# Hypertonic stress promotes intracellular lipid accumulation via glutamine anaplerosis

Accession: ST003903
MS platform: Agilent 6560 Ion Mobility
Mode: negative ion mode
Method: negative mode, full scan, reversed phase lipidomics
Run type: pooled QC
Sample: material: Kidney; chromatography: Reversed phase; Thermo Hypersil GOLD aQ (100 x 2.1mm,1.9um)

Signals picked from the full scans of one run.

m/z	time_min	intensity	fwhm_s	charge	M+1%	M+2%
266.0890	1.10	9.2e4	7	-	-	-
251.0784	1.10	9.0e4	7	1	15	-
243.0624	1.10	8.5e4	6	1	10	-
282.0842	1.10	6.7e4	7	1	14	-
241.0830	1.12	2.9e5	7	1	17	-
267.0765	1.12	8.6e4	8	1	13	-
150.0421	1.12	3.5e4	8	-	-	-
135.0309	1.12	3.0e4	9	-	-	-
180.0665	1.13	3.6e4	8	1	13	-
164.0714	1.17	6.7e4	7	1	14	-
203.0828	1.17	3.7e4	8	1	16	-
187.0975	1.22	2.9e4	7	1	13	-
228.1604	1.23	2.9e4	7	-	-	-
235.1702	1.25	5.1e4	7	1	17	-
242.1760	1.28	1.9e5	7	1	16	-
353.2330	1.32	4.2e4	9	1	23	-
374.2447	1.40	3.3e4	8	1	26	-
333.2069	1.42	3.8e4	8	1	21	-
329.0464	1.48	5.2e4	6	1	16	12
309.1706	1.48	2.9e4	8	1	20	-
293.1758	1.50	2.0e5	8	1	20	4
236.1053	1.50	1.2e5	9	1	16	-
221.1544	1.50	5.4e4	9	1	15	-
265.1477	3.36	3.0e4	17	1	16	-
297.1529	3.37	4.3e4	19	1	20	-
522.3283	3.72	3.8e4	12	-	-	-
248.9726	3.74	7.7e4	85	-	-	-
311.1688	3.77	2.0e5	14	1	22	6
319.2277	3.80	5.4e4	17	1	24	-
498.2629	3.82	5.9e4	16	1	28	7
772.5039	3.84	5.1e4	10	1	52	18
780.5626	3.87	3.5e4	11	1	52	-
506.3368	3.94	2.5e7	17	1	44	8
460.3286	3.94	1.9e6	14	1	26	5
921.6634	3.94	3.4e5	12	1	55	18
523.3238	3.94	1.8e5	14	1	28	7
496.3048	3.94	8.0e4	17	1	29	40
967.6682	3.94	7.0e4	12	1	57	22
574.3208	3.94	6.6e4	17	1	32	8
112.9854	3.97	2.4e5	21	-	-	-
973.6338	3.97	2.7e4	10	1	55	19
512.2997	3.99	7.4e4	12	1	30	7
619.2891	3.99	3.8e4	16	1	41	10
999.6495	4.07	3.8e4	15	1	52	20
474.2630	4.10	3.7e4	16	1	37	-
786.5194	4.12	2.8e4	11	1	48	-
612.3307	4.15	6.8e4	12	1	40	-
325.1845	4.19	2.3e5	15	1	23	7
293.1792	4.20	4.3e4	10	1	17	-
478.2940	4.22	7.0e4	17	1	26	5
538.3154	4.24	4.2e5	17	1	31	7
524.2787	4.25	5.0e5	17	1	31	-
450.2628	4.25	1.5e5	22	1	25	-
135.0310	4.25	3.3e4	16	-	-	-
595.2892	4.27	2.8e4	19	1	29	-
588.3307	4.30	1.4e5	19	1	35	-
520.3490	4.39	2.7e4	12	1	32	-
498.3197	4.40	3.0e4	11	1	35	-
500.2789	4.42	1.1e6	17	1	27	5
564.3307	4.43	9.4e4	14	1	32	8
614.3463	4.45	4.9e4	20	1	33	-
526.2957	4.57	2.3e5	20	1	30	7
621.3047	4.58	7.9e4	12	1	30	-
476.2782	4.58	6.3e4	21	1	27	-
524.3352	4.58	3.4e4	13	1	29	-
339.2001	4.67	1.5e5	15	1	22	7
483.2731	4.70	3.5e4	10	1	29	-
597.3047	4.72	7.2e4	12	1	31	9
590.3464	4.80	8.3e4	12	1	32	8
522.2839	4.87	5.5e4	17	1	29	-
509.2886	4.88	1.0e5	11	1	25	6
616.3620	4.90	3.1e4	22	1	46	-
534.3649	4.92	1.6e5	11	1	30	6
1061.6781	4.98	4.2e4	8	1	61	20
540.3313	5.00	2.4e6	10	1	25	5
480.3097	5.00	3.0e5	11	1	27	5
1035.6623	5.00	6.4e4	8	1	56	19
473.2828	5.07	1.7e5	9	1	30	7
489.2776	5.12	7.3e4	10	1	34	10
452.2788	5.13	3.4e5	11	1	24	4
594.3414	5.13	3.1e4	10	1	32	-
502.2941	5.15	1.8e5	23	1	28	-
573.3910	5.16	3.3e6	9	1	27	6
513.3695	5.16	2.9e5	10	1	28	6
572.3844	5.16	2.0e5	10	-	-	-
1101.7817	5.16	9.4e4	8	1	58	21
1094.7381	5.18	1.2e5	8	1	57	22
566.3472	5.20	2.1e6	10	1	28	6
506.3269	5.20	2.3e5	12	1	29	6
1087.6935	5.20	4.1e4	8	1	57	21
528.3097	5.25	1.8e5	12	1	30	-
1006.6856	5.28	3.6e4	17	1	55	22
485.3383	5.31	7.9e5	10	1	26	4
484.3314	5.31	5.0e4	10	-	-	-
478.2947	5.35	1.1e6	11	1	25	-
578.3544	5.38	5.9e4	9	1	33	-
486.3075	5.38	4.0e4	6	1	31	-
301.2174	5.41	6.2e4	9	1	21	-
417.2857	5.45	3.1e4	10	-	-	-
524.3360	5.46	2.1e5	9	1	29	-
